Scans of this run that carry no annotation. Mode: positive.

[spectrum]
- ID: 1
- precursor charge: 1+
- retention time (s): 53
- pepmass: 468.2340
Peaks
84.0637 [28]
85.0330 [47]
97.0322 [36]
112.0445 [524]
113.0423 [26]
118.0674 [60]
120.0271 [27]
133.0361 [30]
137.0395 [143]
138.0372 [33]
139.0561 [150]
141.0590 [42]
147.0377 [48]
148.0184 [25]
172.0322 [24]
174.0465 [547]
175.0477 [87]
176.0608 [38]
185.0599 [24]
188.0634 [37]
189.0630 [45]
191.0712 [52]
199.0430 [82]
200.0488 [48]
214.0517 [55]
216.0684 [500]
217.0751 [41]
218.0766 [29]
226.0419 [24]
227.0800 [32]
231.0804 [1000]
232.0824 [168]
241.0650 [179]
258.0919 [456]
259.0986 [48]
280.0866 [27]

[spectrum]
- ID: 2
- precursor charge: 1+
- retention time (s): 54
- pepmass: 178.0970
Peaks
51.0343 [42]
63.0343 [37]
65.0516 [416]
66.0574 [24]
70.9704 [27]
76.9532 [25]
77.0532 [24]
79.0698 [30]
81.0595 [37]
88.9513 [26]
89.0552 [83]
90.0475 [29]
91.0722 [1000]
92.0747 [243]
93.0796 [27]
94.0614 [33]
100.9564 [50]
101.0585 [23]
102.0603 [46]
102.9701 [54]
107.0689 [67]
116.0750 [24]
117.0842 [32]
118.0856 [31]
119.0738 [49]
130.9722 [31]
144.0735 [75]
150.0941 [33]

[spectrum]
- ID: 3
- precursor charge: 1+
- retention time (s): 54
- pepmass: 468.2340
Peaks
65.0509 [56]
70.0771 [35]
95.0660 [92]
104.0610 [59]
112.0838 [314]
120.0685 [37]
121.0486 [108]
137.0818 [158]
138.0922 [42]
139.0984 [132]
147.0551 [43]
147.0803 [53]
148.1005 [40]
174.0995 [459]
183.0828 [57]
188.1272 [43]
189.1071 [41]
192.1267 [42]
199.1004 [57]
199.1167 [41]
214.1138 [49]
215.1343 [35]
216.1281 [618]
217.1329 [115]
222.1037 [36]
227.1353 [39]
231.1434 [1000]
232.1445 [166]
241.1264 [286]
243.1422 [56]
257.1718 [50]
258.1593 [462]
259.1609 [100]
289.2327 [36]
309.1726 [36]
356.0893 [48]

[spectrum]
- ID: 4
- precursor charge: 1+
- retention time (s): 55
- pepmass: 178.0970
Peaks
51.0400 [49]
53.0567 [40]
54.0524 [26]
62.0343 [39]
63.0414 [46]
65.0576 [394]
69.0522 [37]
69.0640 [47]
77.0573 [68]
79.0400 [34]
79.0725 [159]
89.0571 [90]
90.0607 [43]
90.9716 [24]
91.0749 [1000]
92.0760 [68]
93.0515 [31]
93.0816 [132]
94.0610 [29]
104.9873 [51]
107.0710 [116]
108.0777 [71]
116.0677 [54]
117.0778 [63]
118.0811 [29]
120.0735 [95]
134.0832 [26]
144.0633 [90]

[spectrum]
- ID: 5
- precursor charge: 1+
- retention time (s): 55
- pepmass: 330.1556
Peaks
73.0481 [120]
108.0711 [22]
116.0695 [22]
118.0867 [29]
121.0453 [23]
125.0673 [49]
133.0726 [21]
143.0832 [1000]
144.0684 [90]
144.0845 [117]
145.0998 [43]
156.1013 [38]
170.0930 [30]
181.0990 [44]
198.1021 [22]
209.1061 [22]
212.1162 [39]
224.1182 [90]
225.1222 [39]
226.1321 [55]

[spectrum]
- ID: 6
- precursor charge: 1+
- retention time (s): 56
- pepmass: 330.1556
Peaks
60.0669 [33]
62.0323 [23]
68.0330 [25]
73.0418 [169]
81.0552 [23]
89.0515 [26]
91.0703 [21]
107.0647 [22]
107.0761 [28]
118.0862 [38]
120.0676 [31]
121.0510 [50]
121.0739 [35]
123.0844 [32]
125.0687 [67]
128.0402 [22]
130.0893 [51]
137.0925 [37]
142.0891 [33]
143.0856 [1000]
144.0706 [46]
144.0879 [174]
145.0976 [22]
154.0888 [30]
170.1026 [30]
181.1064 [34]
182.1176 [20]
223.1371 [22]
224.1382 [71]
225.1367 [43]
226.1421 [27]
238.1577 [31]
285.1750 [27]

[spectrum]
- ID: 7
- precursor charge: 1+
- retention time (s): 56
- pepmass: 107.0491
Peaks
51.0324 [1000]
52.0356 [178]
52.0429 [73]
53.0478 [197]
54.0449 [69]
55.0282 [197]
62.0253 [32]
63.0348 [138]
64.0391 [119]
65.0508 [49]
72.9516 [32]
77.0530 [615]
78.0553 [93]
81.0590 [43]

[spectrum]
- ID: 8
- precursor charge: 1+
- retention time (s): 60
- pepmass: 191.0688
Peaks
65.0373 [162]
66.0444 [29]
77.0383 [121]
78.0385 [42]
81.0682 [20]
90.0333 [40]
92.0259 [24]
92.0522 [39]
93.0336 [106]
93.0588 [28]
94.0342 [20]
95.0471 [22]
107.0475 [53]
116.0490 [22]
119.0336 [150]
120.0442 [1000]
121.0455 [61]
122.0584 [30]
132.0419 [26]
145.0415 [39]
146.0341 [31]
162.0668 [31]
175.0829 [22]

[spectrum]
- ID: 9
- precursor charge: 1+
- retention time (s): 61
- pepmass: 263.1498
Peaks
56.0665 [37]
60.0739 [34]
70.0870 [37]
71.0671 [22]
71.0779 [26]
72.0622 [35]
77.0599 [40]
92.0737 [82]
94.0594 [24]
95.0693 [91]
102.0761 [44]
107.0743 [98]
120.0658 [1000]
121.0484 [133]
121.0686 [167]
122.0794 [32]
130.0666 [37]
132.0641 [31]
144.0709 [22]
147.0788 [445]
148.0786 [102]
148.0941 [51]
149.0869 [24]
151.1060 [32]
162.0745 [43]
175.0688 [31]
189.1052 [29]
191.1213 [27]
217.1244 [33]

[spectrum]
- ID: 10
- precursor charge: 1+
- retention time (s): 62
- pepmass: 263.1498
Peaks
57.0600 [43]
60.0752 [54]
66.0604 [43]
68.0675 [42]
70.0869 [47]
71.0418 [54]
77.0580 [104]
81.0529 [28]
83.9910 [35]
87.0635 [52]
93.0516 [32]
95.0692 [96]
98.0905 [33]
107.0713 [46]
108.0752 [51]
120.0662 [1000]
120.1039 [41]
121.0515 [130]
121.0802 [32]
122.0812 [66]
130.0862 [44]
133.0758 [75]
134.0848 [28]
142.1025 [26]
145.0716 [33]
146.0791 [30]
147.0793 [321]
148.0830 [95]
158.1316 [31]
159.0681 [36]
160.1429 [35]
164.0964 [80]
189.1122 [26]
190.1021 [43]
197.1087 [62]
239.1366 [28]

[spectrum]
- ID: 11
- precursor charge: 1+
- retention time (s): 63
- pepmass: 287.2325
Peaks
51.0253 [23]
55.0351 [30]
58.0839 [614]
59.0908 [285]
60.0759 [24]
67.0361 [24]
67.0725 [196]
69.0890 [181]
70.0849 [21]
71.0677 [126]
71.1050 [247]
72.0614 [29]
77.0585 [39]
82.0829 [30]
84.1017 [266]
85.0833 [55]
85.1046 [35]
86.1168 [95]
94.0882 [181]
95.0711 [234]
98.1180 [33]
106.0894 [55]
109.0874 [25]
112.0969 [1000]
116.0688 [62]
123.1115 [55]
125.0965 [34]
130.0896 [24]
146.0835 [76]
160.1340 [37]
161.0819 [21]
171.1747 [34]
172.1549 [54]
217.0592 [38]
220.0986 [26]
245.1562 [32]

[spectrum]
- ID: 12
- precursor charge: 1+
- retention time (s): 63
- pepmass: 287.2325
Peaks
55.0711 [49]
58.0839 [154]
59.0905 [302]
67.0748 [79]
68.0771 [75]
69.0883 [142]
70.0849 [56]
71.1052 [363]
74.0830 [41]
80.0696 [37]
84.1023 [128]
85.0854 [159]
86.0898 [51]
86.1153 [41]
88.0966 [30]
89.0984 [30]
94.0852 [92]
95.0673 [81]
99.1013 [178]
102.1132 [101]
112.0982 [1000]
113.0775 [50]
113.0997 [128]
122.0517 [24]
123.1145 [69]
133.0689 [26]
138.0979 [38]
148.9777 [29]
149.0906 [33]
163.0611 [53]
163.9768 [39]
187.0414 [34]
189.1250 [48]
199.1188 [41]
219.1889 [25]
226.1834 [26]

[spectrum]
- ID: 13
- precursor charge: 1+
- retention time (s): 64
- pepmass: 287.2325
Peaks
56.9818 [37]
58.0839 [346]
59.0915 [408]
65.0589 [36]
67.0735 [201]
69.0880 [121]
71.0688 [32]
81.9786 [71]
83.8912 [43]
84.1003 [111]
86.0798 [57]
86.1166 [66]
93.0548 [39]
94.0902 [161]
96.0707 [30]
97.0843 [69]
98.0566 [35]
99.1002 [29]
100.0981 [134]
108.0969 [36]
109.0858 [44]
112.0968 [1000]
113.0812 [38]
116.0527 [65]
116.1307 [28]
120.0651 [40]
139.1148 [92]
144.0760 [42]
145.0949 [29]
177.1050 [62]
186.1101 [27]
195.1119 [29]
199.0968 [61]
200.1432 [47]
212.0793 [32]
215.1025 [59]

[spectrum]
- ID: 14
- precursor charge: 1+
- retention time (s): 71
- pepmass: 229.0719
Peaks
69.0286 [23]
77.0559 [82]
78.0597 [21]
92.0692 [20]
104.0693 [191]
106.0887 [21]
113.0612 [22]
114.0577 [27]
116.0688 [83]
117.0725 [36]
131.0822 [327]
132.0667 [1000]
133.0691 [149]
133.0850 [33]
135.0816 [22]
141.0646 [24]
156.0730 [23]
157.0651 [56]
157.0764 [52]
159.0782 [204]
160.0800 [33]

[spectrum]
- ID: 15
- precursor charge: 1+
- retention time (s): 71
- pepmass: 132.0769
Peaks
51.0396 [1000]
55.9521 [21]
58.0824 [591]
62.0423 [79]
66.0290 [147]
69.0273 [716]
70.0276 [171]
72.9587 [48]
76.0534 [96]
77.0573 [708]
86.0533 [25]
89.0555 [26]
91.0768 [65]

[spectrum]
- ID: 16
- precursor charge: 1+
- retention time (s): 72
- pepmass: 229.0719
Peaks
51.0402 [24]
69.0274 [22]
77.0588 [42]
78.0632 [23]
89.0576 [43]
102.0567 [54]
104.0706 [201]
105.0732 [42]
106.0851 [43]
116.0696 [39]
131.0813 [281]
132.0664 [1000]
133.0719 [81]
135.0826 [27]
156.0760 [64]
157.0615 [55]
159.0778 [231]

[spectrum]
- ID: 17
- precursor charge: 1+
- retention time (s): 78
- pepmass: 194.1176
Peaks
55.0703 [174]
62.0316 [57]
65.0563 [1000]
66.0615 [197]
67.0755 [50]
69.0546 [67]
77.0572 [807]
78.0622 [35]
81.0627 [59]
93.0559 [531]
94.0568 [35]
95.0715 [205]
100.0928 [38]
108.0855 [206]
115.0712 [84]
121.0492 [547]
122.0518 [250]
123.0829 [84]
137.1098 [60]
167.0966 [75]
175.1111 [48]

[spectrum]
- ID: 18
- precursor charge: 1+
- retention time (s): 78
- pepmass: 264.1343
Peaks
57.0860 [135]
60.0732 [417]
65.0555 [60]
77.0567 [107]
79.0713 [30]
92.0667 [44]
93.0533 [188]
95.0693 [220]
120.0659 [239]
121.0493 [1000]
122.0529 [87]
138.0747 [113]
141.0829 [30]
159.0794 [34]

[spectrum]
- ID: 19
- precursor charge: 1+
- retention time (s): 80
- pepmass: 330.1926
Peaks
60.0728 [87]
68.0426 [25]
72.0650 [110]
85.0505 [29]
88.0702 [32]
116.0714 [42]
118.0854 [85]
122.0510 [23]
128.0716 [20]
143.0839 [1000]
144.0673 [173]
144.0899 [116]
145.0665 [51]
145.0976 [98]
147.0765 [21]
156.0956 [28]
159.1155 [36]
167.0811 [26]
169.0972 [40]
170.0958 [25]
171.0663 [42]
171.1130 [53]
182.0987 [27]
184.1091 [69]
185.1125 [25]
196.1086 [31]
209.1064 [112]
213.0986 [44]
213.1233 [93]
216.1004 [25]
224.1159 [80]
226.1327 [244]
228.1465 [32]
239.1138 [28]
244.1172 [21]
257.1468 [32]

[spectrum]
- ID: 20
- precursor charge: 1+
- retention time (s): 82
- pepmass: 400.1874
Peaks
58.0832 [103]
60.0745 [425]
62.0790 [38]
73.0505 [55]
88.0712 [104]
90.0741 [44]
91.0753 [44]
92.0704 [50]
99.1040 [41]
107.0714 [106]
108.0306 [40]
119.0686 [74]
120.0672 [1000]
121.0499 [88]
121.0704 [201]
122.0816 [147]
123.0690 [47]
123.0890 [48]
138.0884 [42]
143.0833 [44]
144.0674 [107]
157.1280 [45]
158.9995 [54]
161.0943 [172]
162.0946 [84]
166.0734 [661]
167.0746 [118]
170.0995 [47]
176.1115 [38]
183.1049 [53]
202.0898 [290]
211.0997 [292]
212.1011 [54]
249.0311 [43]
298.1124 [40]
303.1401 [41]

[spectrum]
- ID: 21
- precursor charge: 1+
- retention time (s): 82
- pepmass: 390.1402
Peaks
58.0839 [971]
59.0917 [423]
70.0851 [125]
81.0908 [87]
84.1011 [148]
86.1150 [78]
98.1148 [101]
99.0664 [310]
120.0676 [210]
122.0818 [150]
123.0663 [96]
144.1256 [79]
161.0807 [113]
162.0977 [79]
167.0378 [102]
169.0549 [95]
170.0917 [85]
176.1037 [167]
181.0576 [387]
181.0785 [108]
183.0666 [89]
184.0487 [122]
200.0201 [87]
201.0257 [134]
201.1042 [86]
209.1096 [78]
213.0292 [286]
215.0436 [1000]
217.0204 [282]
217.0389 [206]
228.0235 [95]
229.0370 [77]
230.1227 [88]
232.0424 [145]
239.0394 [175]
268.0993 [111]

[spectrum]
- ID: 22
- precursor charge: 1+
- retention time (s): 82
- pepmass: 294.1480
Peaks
55.0754 [27]
69.0279 [23]
77.0580 [74]
80.0678 [22]
93.0521 [56]
95.0703 [50]
96.0754 [52]
96.1046 [23]
102.0511 [34]
107.0704 [1000]
108.0751 [57]
119.0977 [28]
121.0862 [35]
122.0853 [24]
131.0709 [68]
132.0680 [20]
133.0724 [26]
144.0787 [25]
145.0869 [249]
147.0999 [20]
155.0796 [22]
159.1014 [20]
160.0978 [47]
171.0786 [20]
172.1058 [30]
181.1071 [28]
184.0846 [34]
185.1068 [33]
188.1334 [187]
189.1340 [30]
250.2110 [28]
252.1297 [43]

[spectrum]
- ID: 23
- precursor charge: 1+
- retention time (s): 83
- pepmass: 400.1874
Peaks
57.0784 [89]
58.0746 [189]
59.0837 [145]
60.0661 [431]
73.0421 [84]
87.0692 [245]
95.0664 [130]
107.0698 [206]
118.1107 [453]
120.0669 [758]
121.0499 [282]
122.0855 [192]
136.0987 [118]
143.0874 [1000]
144.0701 [210]
146.0851 [92]
158.1499 [122]
161.0959 [135]
162.0795 [126]
165.0995 [114]
166.0797 [921]
167.0880 [151]
178.1319 [89]
190.0930 [148]
199.1485 [90]
202.0990 [506]
205.1175 [180]
207.1195 [93]
211.1201 [165]
213.1164 [258]
221.0941 [119]
242.1548 [82]
246.2021 [113]
250.1287 [123]
298.1427 [84]
301.1743 [88]

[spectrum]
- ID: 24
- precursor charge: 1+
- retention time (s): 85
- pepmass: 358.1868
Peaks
60.0733 [409]
70.0829 [151]
73.0469 [82]
93.0517 [72]
96.0643 [61]
107.0724 [63]
120.0673 [60]
121.0521 [253]
130.0883 [61]
134.0826 [91]
136.0839 [75]
141.1124 [46]
143.0835 [1000]
144.0664 [123]
144.0844 [118]
144.1009 [106]
145.0615 [44]
145.0985 [71]
150.1087 [69]
156.1058 [50]
163.1103 [47]
167.0806 [55]
170.0970 [73]
182.0954 [52]
195.1029 [83]
198.1222 [52]
213.1237 [92]
215.0992 [62]
216.1030 [54]
223.1165 [59]
224.1159 [136]
225.1215 [72]
226.1052 [59]
226.1322 [73]
237.1339 [65]
240.1449 [64]

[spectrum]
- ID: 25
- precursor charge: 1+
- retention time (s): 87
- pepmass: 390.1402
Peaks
58.0838 [1000]
59.0916 [266]
60.0742 [133]
72.0970 [78]
79.0780 [83]
84.0639 [83]
84.0986 [250]
103.0646 [93]
105.0875 [83]
116.0937 [173]
117.0797 [81]
119.1092 [166]
121.0490 [136]
122.0852 [109]
125.1297 [86]
143.0836 [128]
167.0380 [111]
193.0531 [412]
209.0883 [181]
239.0472 [600]
240.0467 [128]
241.0226 [440]
242.0425 [96]
243.0271 [79]
243.1530 [78]
251.0044 [91]
252.0681 [538]
253.0769 [190]
254.0701 [110]
256.0445 [153]
268.0980 [84]
285.0792 [99]
288.0674 [94]
358.1372 [80]
360.1176 [121]
375.1423 [111]

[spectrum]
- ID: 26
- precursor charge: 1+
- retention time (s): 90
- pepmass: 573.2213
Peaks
98.0567 [1000]
99.0585 [86]
118.0869 [237]
119.0902 [90]
124.0350 [57]
126.0871 [32]
130.0887 [144]
145.0984 [333]
146.1200 [42]
162.0874 [68]
170.0914 [211]
173.1289 [51]
187.1199 [114]
198.0858 [52]
198.1280 [54]
213.1011 [641]
214.1128 [51]
215.1162 [155]
215.1498 [57]
217.1196 [48]
241.0988 [149]
242.0979 [70]
243.0929 [63]
259.1148 [30]
259.1428 [487]
260.1379 [87]
261.1422 [20]
287.1389 [756]
288.1402 [124]
289.1444 [30]

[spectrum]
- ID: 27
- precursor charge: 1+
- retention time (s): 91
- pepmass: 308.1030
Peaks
72.1018 [25]
73.0496 [23]
84.0983 [34]
89.0587 [26]
93.0527 [36]
101.1245 [26]
103.0750 [26]
116.0701 [120]
117.0524 [37]
120.0659 [29]
121.0503 [62]
126.1475 [27]
132.0675 [583]
133.0712 [76]
141.0662 [77]
144.0668 [307]
145.0692 [122]
146.0865 [32]
155.1089 [24]
158.0626 [28]
159.0779 [261]
161.0871 [38]
169.0635 [1000]
170.0672 [128]
180.0982 [24]
186.0901 [263]
187.0722 [32]
195.1142 [24]
212.1066 [31]
217.1077 [57]
235.1166 [28]
236.1004 [23]
239.1129 [28]
240.1051 [41]
263.1087 [36]
265.1169 [26]

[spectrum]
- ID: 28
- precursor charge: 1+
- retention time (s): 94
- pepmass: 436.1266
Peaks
58.0832 [1000]
59.0910 [262]
70.0853 [96]
71.0676 [209]
85.0602 [85]
88.0431 [73]
99.0655 [471]
100.0691 [71]
107.0708 [77]
107.0868 [84]
110.0897 [92]
116.0918 [237]
121.0484 [70]
147.0658 [71]
171.0111 [88]
191.0530 [69]
191.0859 [96]
215.0419 [70]
229.9741 [128]
239.0490 [137]
245.0004 [219]
246.0085 [565]
247.0082 [105]
248.0003 [74]
255.0682 [161]
259.0148 [126]
260.0257 [80]
261.0322 [390]
262.0372 [185]
263.0107 [603]
264.0334 [196]
267.0883 [90]
285.0284 [72]
288.9198 [88]
314.0838 [193]
315.0518 [97]

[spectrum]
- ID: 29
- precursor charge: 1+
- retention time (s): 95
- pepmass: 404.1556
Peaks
58.0832 [1000]
59.0671 [68]
59.0909 [431]
70.0858 [86]
73.0477 [60]
84.1005 [223]
105.0870 [59]
107.0739 [58]
116.0898 [71]
130.1052 [108]
134.0830 [52]
136.0927 [60]
158.1193 [56]
190.1032 [54]
192.1198 [60]
193.0528 [69]
209.0827 [67]
228.0108 [72]
239.0421 [494]
241.0296 [84]
243.9440 [59]
244.1124 [62]
251.0095 [58]
253.0521 [97]
256.0463 [103]
257.0552 [58]
266.0813 [179]
271.9759 [65]
282.1138 [55]
347.0942 [53]
361.1222 [61]
372.1479 [107]
374.1290 [74]
389.1504 [153]
391.0648 [137]
393.0661 [96]

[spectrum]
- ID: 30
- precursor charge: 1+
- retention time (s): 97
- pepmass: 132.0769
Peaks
51.0327 [70]
53.0464 [91]
55.0257 [64]
55.9449 [187]
56.9523 [64]
58.0756 [1000]
64.0403 [76]
65.0476 [83]
66.0551 [31]
69.0205 [474]
70.0262 [38]
77.0518 [627]
86.0520 [32]
95.0145 [56]
117.0874 [35]

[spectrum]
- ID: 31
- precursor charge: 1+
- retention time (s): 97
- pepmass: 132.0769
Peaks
51.0329 [115]
53.0477 [143]
55.0258 [240]
55.9449 [189]
56.9528 [65]
58.0756 [1000]
62.9988 [105]
67.9385 [86]
69.0204 [465]
71.9447 [21]
72.9499 [68]
77.0531 [439]
78.0225 [75]
79.0350 [75]
79.0595 [160]
107.0688 [477]

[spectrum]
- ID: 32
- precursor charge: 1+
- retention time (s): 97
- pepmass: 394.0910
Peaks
55.0371 [39]
58.0839 [1000]
70.0857 [41]
84.1004 [39]
96.0721 [33]
99.0675 [35]
115.0759 [43]
116.0937 [94]
116.1248 [32]
135.1004 [44]
147.1473 [30]
155.0147 [28]
158.1413 [40]
186.9848 [61]
189.9945 [44]
204.1087 [41]
213.0393 [60]
224.0991 [38]
225.0224 [35]
229.9828 [56]
231.0307 [31]
231.9648 [205]
232.9776 [37]
233.9623 [39]
242.9905 [56]
244.9674 [38]
258.9851 [41]
259.9967 [644]
261.9932 [217]
263.0002 [52]
270.9835 [32]
273.0208 [39]
322.1063 [41]
379.0883 [275]
380.0863 [59]
381.0900 [176]

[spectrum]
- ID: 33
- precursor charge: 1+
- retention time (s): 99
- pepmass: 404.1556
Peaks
58.0836 [1000]
71.0677 [57]
84.1000 [241]
96.0744 [54]
99.0685 [95]
116.0929 [193]
138.0868 [47]
144.1234 [58]
181.0565 [76]
207.0723 [226]
213.0300 [53]
222.0569 [69]
223.1031 [281]
225.1085 [51]
227.0420 [109]
229.0561 [77]
231.0418 [76]
237.0273 [77]
239.0430 [68]
253.0597 [636]
255.0396 [474]
256.0344 [71]
257.0289 [57]
265.0240 [129]
266.0850 [469]
267.0888 [162]
268.0804 [47]
270.0627 [305]
271.0661 [85]
272.0587 [71]
283.0293 [95]
330.0822 [46]
372.1555 [78]
373.1545 [67]
374.1306 [99]
389.1528 [141]

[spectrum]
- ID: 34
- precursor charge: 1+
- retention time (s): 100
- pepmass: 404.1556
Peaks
58.0833 [1000]
59.0912 [141]
84.1031 [107]
99.0662 [404]
100.0708 [75]
116.0912 [333]
117.0900 [73]
133.0851 [74]
175.1040 [74]
179.0748 [60]
181.0587 [82]
182.0612 [95]
183.0711 [110]
195.0683 [307]
207.0742 [158]
210.0516 [68]
223.1025 [207]
224.1051 [120]
227.0037 [60]
227.0430 [187]
229.0577 [408]
230.0630 [148]
231.0467 [157]
238.0248 [66]
253.0733 [130]
255.0357 [117]
255.0515 [111]
265.0214 [67]
266.0844 [184]
270.0616 [279]
271.0621 [75]
272.0704 [64]
282.1151 [74]
375.1536 [69]
389.1542 [138]
391.1444 [76]

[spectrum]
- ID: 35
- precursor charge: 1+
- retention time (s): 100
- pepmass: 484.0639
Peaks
55.0363 [103]
58.0841 [1000]
59.0303 [116]
59.0915 [321]
67.0729 [55]
71.0679 [172]
99.0664 [913]
116.0925 [205]
121.0840 [89]
123.0992 [61]
136.0818 [57]
147.1419 [59]
149.0828 [62]
151.0436 [113]
174.1174 [65]
181.0554 [185]
182.0629 [388]
183.0691 [74]
192.1056 [57]
227.1001 [53]
262.9774 [135]
266.0857 [52]
266.9503 [62]
293.9444 [69]
294.9484 [77]
302.0035 [121]
306.9504 [202]
307.9547 [116]
308.9657 [502]
309.9708 [135]
310.9447 [433]
311.9498 [74]
325.9701 [106]
332.9611 [91]
452.0508 [74]
469.0579 [72]

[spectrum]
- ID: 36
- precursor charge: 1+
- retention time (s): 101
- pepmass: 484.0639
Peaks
58.0833 [1000]
84.0998 [219]
85.0475 [75]
99.0658 [117]
105.0911 [48]
116.0933 [157]
124.0695 [47]
131.1151 [63]
140.1381 [42]
149.0777 [43]
168.1563 [51]
175.0984 [53]
181.0564 [92]
182.0599 [150]
183.0622 [64]
207.0682 [64]
260.0804 [42]
266.0841 [139]
291.0149 [45]
302.0009 [51]
303.0094 [137]
308.9672 [185]
310.9474 [154]
321.9362 [72]
332.9639 [250]
334.9506 [136]
349.9681 [470]
350.9694 [101]
364.9933 [81]
452.0551 [109]
452.0994 [42]
454.0344 [85]
454.0531 [84]
469.0613 [315]
470.0567 [71]
470.0769 [56]

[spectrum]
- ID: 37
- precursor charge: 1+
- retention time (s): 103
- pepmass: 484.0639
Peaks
58.0842 [1000]
59.0914 [237]
60.0616 [127]
71.0678 [129]
82.0838 [225]
84.1008 [115]
86.1168 [144]
87.1230 [156]
99.0670 [552]
107.0712 [254]
115.1099 [164]
116.0924 [538]
120.1085 [208]
131.1144 [132]
138.0426 [280]
143.1483 [128]
151.0796 [158]
165.0773 [156]
182.0632 [245]
195.0693 [155]
206.0659 [158]
242.1132 [118]
248.1666 [121]
266.0823 [490]
276.1310 [115]
295.1305 [113]
303.0085 [125]
306.9520 [233]
308.9706 [137]
331.2648 [186]
332.9763 [120]
334.9462 [225]
349.9666 [244]
452.0593 [162]
454.0451 [174]
469.0597 [333]

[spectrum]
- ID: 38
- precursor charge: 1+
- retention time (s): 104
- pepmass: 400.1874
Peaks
53.0556 [36]
55.0712 [33]
57.0506 [123]
58.0832 [1000]
59.0691 [42]
59.0909 [416]
65.0567 [78]
69.0915 [67]
79.0730 [58]
81.0898 [75]
84.0994 [86]
84.1122 [41]
93.0513 [43]
93.0919 [37]
96.1000 [32]
116.0926 [161]
117.0972 [70]
121.0498 [43]
144.1232 [53]
155.0469 [44]
157.0272 [157]
159.0218 [48]
181.0312 [55]
183.0446 [137]
186.0925 [37]
195.0435 [283]
196.0487 [38]
197.0401 [110]
198.0544 [40]
221.0586 [57]
227.1312 [84]
251.0436 [35]
263.1030 [77]
265.1121 [45]
280.1306 [66]
282.0707 [34]

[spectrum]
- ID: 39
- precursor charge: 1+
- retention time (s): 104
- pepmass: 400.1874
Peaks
56.0751 [47]
57.0516 [181]
58.0833 [1000]
59.0670 [67]
59.0909 [638]
71.0668 [61]
79.0734 [103]
81.0928 [81]
84.1002 [44]
86.1182 [37]
87.0634 [45]
99.0660 [43]
104.0906 [36]
112.0698 [40]
116.0921 [243]
121.0483 [64]
157.0271 [82]
159.0247 [73]
167.0482 [58]
172.1114 [50]
181.0292 [61]
183.0447 [141]
185.0402 [114]
187.0895 [40]
193.0311 [42]
195.0430 [218]
197.0439 [55]
221.0656 [67]
223.0719 [84]
227.1299 [50]
228.1397 [43]
255.9647 [44]
263.1029 [44]
265.1018 [67]
309.0558 [38]
326.1054 [40]

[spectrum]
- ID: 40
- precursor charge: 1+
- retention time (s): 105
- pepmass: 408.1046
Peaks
58.0829 [1000]
59.0908 [752]
71.0778 [47]
75.0087 [50]
84.1004 [216]
86.1153 [128]
95.0704 [45]
99.0657 [63]
112.0952 [72]
130.1070 [63]
134.0796 [54]
136.0726 [59]
174.0749 [51]
186.0109 [64]
188.1012 [51]
188.9812 [45]
189.9936 [90]
202.1141 [43]
213.0361 [77]
218.9516 [60]
231.9660 [198]
233.9615 [64]
237.0016 [171]
252.0192 [47]
259.9955 [352]
260.9991 [92]
261.9934 [225]
296.1205 [45]
334.1396 [45]
348.0621 [63]
365.0678 [183]
367.0628 [56]
367.0786 [58]
393.1006 [349]
394.1067 [75]
395.0992 [236]

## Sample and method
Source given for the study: Marine sponges, algae and tunicates
Study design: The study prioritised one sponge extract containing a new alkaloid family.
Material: marine sponge n-BuOH extract
Method: UPLC-QTOF MS/MS, Agilent 6545
Extract: n-BuOH partition of EtOH extract
Project: Marine Specimens Lab
